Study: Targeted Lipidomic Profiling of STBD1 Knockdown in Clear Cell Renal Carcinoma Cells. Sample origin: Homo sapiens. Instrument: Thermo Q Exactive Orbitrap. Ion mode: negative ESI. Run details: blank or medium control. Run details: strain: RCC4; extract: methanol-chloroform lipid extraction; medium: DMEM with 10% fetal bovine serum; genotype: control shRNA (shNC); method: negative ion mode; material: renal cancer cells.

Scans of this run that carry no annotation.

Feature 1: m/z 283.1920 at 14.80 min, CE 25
#Peak m/z,Int. [%]
265.1841,43
283.1925,100

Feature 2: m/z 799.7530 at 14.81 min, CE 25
#Peak m/z,Int. [%]
109.0814,20
130.8808,21
214.8546,20
223.9013,23
241.2173,100
616.6025,26
755.4928,26

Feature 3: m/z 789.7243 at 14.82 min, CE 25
#Peak m/z,Int. [%]
84.7424,38
96.1223,37
97.4788,100
221.4384,41
362.9134,41

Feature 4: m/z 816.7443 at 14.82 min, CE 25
#Peak m/z,Int. [%]
124.9508,83
157.8872,93
179.9237,94
500.2800,100
749.1208,98

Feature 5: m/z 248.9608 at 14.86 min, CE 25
#Peak m/z,Int. [%]
112.9843,100

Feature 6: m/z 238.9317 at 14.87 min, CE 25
#Peak m/z,Int. [%]
102.9555,100
112.9841,9
119.8795,4
195.1380,8

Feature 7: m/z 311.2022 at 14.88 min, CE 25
#Peak m/z,Int. [%]
87.9094,5
149.0962,19
174.9552,58
311.1989,100

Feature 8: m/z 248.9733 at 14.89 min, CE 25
#Peak m/z,Int. [%]
112.9843,2
248.9731,100

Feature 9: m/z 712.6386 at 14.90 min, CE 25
#Peak m/z,Int. [%]
90.6020,63
97.4761,100
97.4816,84
111.9287,66
141.0784,58
147.7476,55
234.7075,65
241.3315,66
269.5350,77

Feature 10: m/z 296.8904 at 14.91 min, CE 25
#Peak m/z,Int. [%]
92.9266,100
102.9549,49
104.0293,13

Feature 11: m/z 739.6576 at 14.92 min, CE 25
#Peak m/z,Int. [%]
145.1457,83
164.9572,87
255.0636,100
265.3148,87
524.1736,92

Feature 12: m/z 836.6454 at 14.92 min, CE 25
#Peak m/z,Int. [%]
100.9321,49
115.9194,100
155.8900,10
158.9746,99
279.0715,11
382.2284,10
449.4911,10
810.4569,14

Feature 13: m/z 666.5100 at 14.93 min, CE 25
#Peak m/z,Int. [%]
152.9950,32
166.1791,12
241.2175,100
260.9965,17
288.2915,23
351.9173,14
377.2098,48
395.2208,19
567.4686,16
666.5110,30

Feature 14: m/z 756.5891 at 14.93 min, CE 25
#Peak m/z,Int. [%]
78.9174,100
82.6684,8
97.4798,9
99.0591,7
666.2219,10

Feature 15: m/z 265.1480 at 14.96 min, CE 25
#Peak m/z,Int. [%]
112.8946,7
139.9663,6
219.8446,10
220.8198,7
265.1479,100

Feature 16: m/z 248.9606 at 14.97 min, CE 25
#Peak m/z,Int. [%]
112.9843,100

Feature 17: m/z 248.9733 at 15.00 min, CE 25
#Peak m/z,Int. [%]
112.9844,2
248.9731,100

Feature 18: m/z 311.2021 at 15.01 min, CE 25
#Peak m/z,Int. [%]
146.9600,7
149.0963,17
156.1105,4
174.9553,72
186.8539,5
311.1995,100

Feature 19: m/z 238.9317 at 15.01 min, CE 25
#Peak m/z,Int. [%]
102.9555,100
112.9843,7
195.1377,8
214.1300,4

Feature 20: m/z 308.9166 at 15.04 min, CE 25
#Peak m/z,Int. [%]
89.9059,10
97.8547,10
104.9525,100
112.9841,16
119.9357,9
220.8524,12

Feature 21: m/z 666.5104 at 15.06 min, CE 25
#Peak m/z,Int. [%]
78.9572,14
107.1086,13
152.9953,43
241.2179,100
288.2925,40
377.2108,45
395.2206,24
666.5061,23

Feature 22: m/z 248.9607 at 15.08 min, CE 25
#Peak m/z,Int. [%]
112.9844,100

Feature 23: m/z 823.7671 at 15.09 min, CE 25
#Peak m/z,Int. [%]
97.4770,100
102.2793,62
112.8102,58
158.9748,62
220.7894,64
392.5088,61

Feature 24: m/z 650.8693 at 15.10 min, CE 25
#Peak m/z,Int. [%]
89.0103,25
133.8399,23
139.9966,28
174.9559,43
242.9427,66
310.9301,57
323.0690,22
378.0735,26
415.2948,23
580.7354,100

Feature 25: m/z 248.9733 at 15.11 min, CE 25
#Peak m/z,Int. [%]
112.9843,2
248.9731,100

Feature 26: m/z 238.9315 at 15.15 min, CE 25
#Peak m/z,Int. [%]
102.9555,100
112.9843,8
154.1499,4
185.8691,5
195.1383,10

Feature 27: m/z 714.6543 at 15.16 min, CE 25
#Peak m/z,Int. [%]
102.9552,100
112.9842,53
131.8949,34
210.9438,29
238.9318,77
289.0782,29
306.9200,61
555.6035,32
624.5600,31

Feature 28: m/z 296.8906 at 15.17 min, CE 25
#Peak m/z,Int. [%]
92.9266,100
102.9551,55
255.8567,10

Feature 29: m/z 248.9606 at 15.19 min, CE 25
#Peak m/z,Int. [%]
112.9843,100

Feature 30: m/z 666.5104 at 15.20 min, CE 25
#Peak m/z,Int. [%]
139.8277,15
152.9950,54
183.0375,15
241.2174,100
288.2923,33
377.2095,44
395.2209,21
666.5057,18
